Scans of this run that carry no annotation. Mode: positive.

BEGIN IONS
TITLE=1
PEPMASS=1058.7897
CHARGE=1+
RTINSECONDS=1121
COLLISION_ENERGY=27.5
91.9484 100
91.9543 90
110.0485 46
304.6724 56
384.0857 52
908.1104 62
956.4716 63
END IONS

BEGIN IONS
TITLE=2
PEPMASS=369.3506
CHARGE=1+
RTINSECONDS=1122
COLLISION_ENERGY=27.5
57.0702 12
57.9098 11
81.0704 16
91.9515 22
109.1016 16
120.0824 11
135.1172 21
147.1176 25
161.1330 21
183.0030 14
232.2296 17
238.7749 14
243.2102 15
369.3523 100
END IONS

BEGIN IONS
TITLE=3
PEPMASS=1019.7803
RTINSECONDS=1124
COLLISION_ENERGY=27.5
81.1053 25
90.1148 21
91.9496 100
96.8796 23
179.1509 27
184.0740 27
568.2303 36
875.5468 37
END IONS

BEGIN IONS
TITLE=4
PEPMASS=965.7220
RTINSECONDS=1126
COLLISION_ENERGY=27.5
91.9480 24
91.9533 31
125.1028 13
317.2090 100
319.2249 20
341.2111 18
637.4836 22
671.4996 18
897.6954 18
965.7323 70
END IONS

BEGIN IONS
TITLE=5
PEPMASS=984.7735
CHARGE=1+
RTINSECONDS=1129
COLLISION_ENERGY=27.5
91.9480 44
91.9540 100
388.4647 43
750.1898 34
924.7425 39
939.2988 40
END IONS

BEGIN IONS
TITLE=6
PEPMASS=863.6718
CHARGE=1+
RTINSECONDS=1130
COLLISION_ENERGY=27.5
75.9962 11
85.9395 10
91.9523 53
121.9807 13
289.1777 100
445.2120 14
607.4357 25
863.6723 75
END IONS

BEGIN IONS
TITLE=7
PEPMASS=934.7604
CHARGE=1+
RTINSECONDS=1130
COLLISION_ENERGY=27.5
91.9480 79
91.9535 100
95.0858 40
175.8596 45
240.9670 70
477.4137 51
484.4697 53
538.6495 51
614.6807 47
END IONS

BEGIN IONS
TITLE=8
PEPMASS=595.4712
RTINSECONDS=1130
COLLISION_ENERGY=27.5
54.9835 33
56.0412 39
67.0547 72
81.0701 100
91.9491 81
91.9546 86
93.0702 43
95.0861 60
121.1015 67
312.2651 48
END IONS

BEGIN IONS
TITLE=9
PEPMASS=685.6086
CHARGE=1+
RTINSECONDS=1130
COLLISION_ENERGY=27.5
91.9512 45
139.1034 32
156.0295 37
615.7782 43
685.6078 100
END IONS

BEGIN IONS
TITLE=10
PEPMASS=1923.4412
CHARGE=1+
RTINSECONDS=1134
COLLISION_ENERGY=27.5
337.2754 5
351.2309 11
621.4908 3
643.4750 7
645.4893 10
647.5065 18
667.4680 5
669.4880 56
670.4919 14
693.4933 5
717.4858 11
947.7122 63
948.7156 28
997.7289 100
998.7333 50
1513.6317 3
END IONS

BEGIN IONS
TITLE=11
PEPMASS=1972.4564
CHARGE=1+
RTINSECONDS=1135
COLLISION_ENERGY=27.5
351.2320 8
647.5096 9
669.4870 42
669.5929 3
670.4938 11
717.4924 9
718.4922 5
759.1754 3
997.7272 100
998.7322 40
1078.3634 3
END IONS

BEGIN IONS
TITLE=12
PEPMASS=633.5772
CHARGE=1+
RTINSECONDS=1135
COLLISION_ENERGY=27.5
58.9636 5
91.9504 30
93.0368 12
111.0242 6
128.9909 6
273.1665 7
353.7894 7
543.5682 7
633.5768 100
END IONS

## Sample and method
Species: Mus musculus
MS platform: Thermo Q Exactive Orbitrap
Sample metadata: material: blood plasma; medium: control diet; treatment: dimethyl fumarate; sample source: Plasma; diet: ctrl
Study: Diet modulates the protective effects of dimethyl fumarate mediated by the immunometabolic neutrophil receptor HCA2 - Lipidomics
